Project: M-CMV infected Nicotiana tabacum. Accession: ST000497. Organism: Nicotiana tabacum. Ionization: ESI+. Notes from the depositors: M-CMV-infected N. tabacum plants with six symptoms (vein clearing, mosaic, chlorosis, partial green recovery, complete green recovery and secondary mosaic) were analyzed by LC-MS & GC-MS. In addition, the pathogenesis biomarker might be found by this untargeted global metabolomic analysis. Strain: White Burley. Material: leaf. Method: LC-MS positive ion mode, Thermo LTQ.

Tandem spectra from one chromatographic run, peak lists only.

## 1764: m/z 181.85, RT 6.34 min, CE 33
strong (>30%): 134.05 149.81
medium (5-30%): 133.09 135.11 148.89 163.07 164.08 167.85
weak (<5%): 136.03 162.00

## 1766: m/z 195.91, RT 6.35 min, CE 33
strong (>30%): 163.89
medium (5-30%): 163.22
weak (<5%): 176.96 178.06 181.68

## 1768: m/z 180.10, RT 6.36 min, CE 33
strong (>30%): 132.96 134.06 162.95
medium (5-30%): 132.05 135.04 148.00 161.02 162.01
weak (<5%): 137.01 144.92 147.11 150.97 152.00 166.02 180.14

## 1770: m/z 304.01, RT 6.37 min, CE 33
strong (>30%): 286.86
medium (5-30%): 199.08 285.93
weak (<5%): 270.93 271.94 288.67 289.88

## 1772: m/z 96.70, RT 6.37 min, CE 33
strong (>30%): 96.82
weak (<5%): 53.00

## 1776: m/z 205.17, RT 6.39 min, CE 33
strong (>30%): 186.08 187.13
medium (5-30%): 149.04 169.12 169.91 188.01
weak (<5%): 158.98 172.99

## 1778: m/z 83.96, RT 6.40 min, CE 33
strong (>30%): 83.87

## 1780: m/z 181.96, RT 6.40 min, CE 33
strong (>30%): 133.07 134.10 135.05 149.87
medium (5-30%): 148.93 163.07 164.07 167.81
weak (<5%): 136.12 161.03 162.03 165.14 167.08

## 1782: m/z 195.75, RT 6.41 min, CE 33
strong (>30%): 163.75
medium (5-30%): 181.65

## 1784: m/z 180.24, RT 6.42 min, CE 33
strong (>30%): 133.04 134.01 163.09
medium (5-30%): 132.09 135.06 147.89 161.01 161.96
weak (<5%): 148.94 151.04 152.01 180.20

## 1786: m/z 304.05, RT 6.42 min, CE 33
strong (>30%): 286.88
medium (5-30%): 199.03 286.18
weak (<5%): 270.89 272.10 285.10

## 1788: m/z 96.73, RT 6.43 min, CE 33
strong (>30%): 96.82
weak (<5%): 69.01

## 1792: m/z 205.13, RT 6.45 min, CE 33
strong (>30%): 186.03 187.10
medium (5-30%): 148.94 169.05 169.98 188.09
weak (<5%): 158.96

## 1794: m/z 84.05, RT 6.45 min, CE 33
strong (>30%): 83.83
weak (<5%): 83.15

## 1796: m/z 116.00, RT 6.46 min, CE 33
strong (>30%): 83.84 115.88
medium (5-30%): 96.87
weak (<5%): 86.88 87.87 97.92

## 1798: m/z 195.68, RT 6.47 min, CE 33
strong (>30%): 164.06
medium (5-30%): 163.35 181.70
weak (<5%): 176.93 178.00

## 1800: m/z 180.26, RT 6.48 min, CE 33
strong (>30%): 132.99 133.91 163.18
medium (5-30%): 132.06 135.03 161.15 162.37
weak (<5%): 146.99 147.99 149.02 151.11 152.07 180.11

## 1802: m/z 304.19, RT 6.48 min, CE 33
strong (>30%): 286.90
medium (5-30%): 199.08 286.26

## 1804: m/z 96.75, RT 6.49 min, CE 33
strong (>30%): 95.94 96.97

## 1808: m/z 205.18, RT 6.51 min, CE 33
strong (>30%): 186.14 187.14
medium (5-30%): 149.10 168.92 169.97 188.02
weak (<5%): 159.01 174.03

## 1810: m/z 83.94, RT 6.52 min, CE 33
strong (>30%): 84.02

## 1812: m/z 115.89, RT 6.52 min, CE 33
strong (>30%): 83.76 115.94
medium (5-30%): 96.86
weak (<5%): 86.81 87.95 97.95

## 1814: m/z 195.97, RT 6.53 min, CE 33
strong (>30%): 163.89
weak (<5%): 181.65

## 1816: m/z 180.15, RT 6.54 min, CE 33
strong (>30%): 132.95 133.94 163.00
medium (5-30%): 131.96 135.03 151.10 160.93 161.92
weak (<5%): 146.90 148.05 152.01 180.13

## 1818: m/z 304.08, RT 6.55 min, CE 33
strong (>30%): 286.99
medium (5-30%): 199.16 286.26

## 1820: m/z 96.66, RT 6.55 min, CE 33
strong (>30%): 96.86
weak (<5%): 68.94 95.02

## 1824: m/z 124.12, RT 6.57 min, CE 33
strong (>30%): 106.84 123.99
medium (5-30%): 67.90 106.20
weak (<5%): 94.94

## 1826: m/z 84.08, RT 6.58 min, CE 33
strong (>30%): 83.86

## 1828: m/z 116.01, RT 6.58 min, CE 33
strong (>30%): 83.82 115.97
medium (5-30%): 96.89
weak (<5%): 82.92 86.86 88.02 97.98

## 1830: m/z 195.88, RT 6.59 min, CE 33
strong (>30%): 164.00
medium (5-30%): 163.15
weak (<5%): 181.83

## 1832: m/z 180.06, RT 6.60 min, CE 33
strong (>30%): 133.02 134.04 163.02
medium (5-30%): 132.06 135.14 146.83 150.98 160.82 162.16
weak (<5%): 123.02 144.99 147.92 152.01 180.02

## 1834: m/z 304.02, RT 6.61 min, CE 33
strong (>30%): 286.83
medium (5-30%): 199.13
weak (<5%): 111.01

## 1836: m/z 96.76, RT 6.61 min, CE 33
strong (>30%): 95.79 96.92

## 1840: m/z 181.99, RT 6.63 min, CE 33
strong (>30%): 132.97 134.06 135.01
medium (5-30%): 136.05 148.82 149.90 163.08 164.02
weak (<5%): 160.93 162.03 165.12 167.71

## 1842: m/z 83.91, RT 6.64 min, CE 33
strong (>30%): 83.91

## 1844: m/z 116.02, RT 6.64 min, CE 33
strong (>30%): 83.93 115.94
medium (5-30%): 96.81
weak (<5%): 83.10 86.91 87.91 97.91

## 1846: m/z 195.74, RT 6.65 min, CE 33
strong (>30%): 163.74
weak (<5%): 181.90

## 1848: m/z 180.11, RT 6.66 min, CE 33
strong (>30%): 132.95 134.03 163.06
medium (5-30%): 131.93 134.92 146.97 161.06 162.23
weak (<5%): 122.99 148.05 151.01 152.13 160.43 180.11

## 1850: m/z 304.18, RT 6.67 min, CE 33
strong (>30%): 286.81
medium (5-30%): 199.00
weak (<5%): 285.44

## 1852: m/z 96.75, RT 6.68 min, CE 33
strong (>30%): 96.94
weak (<5%): 78.89
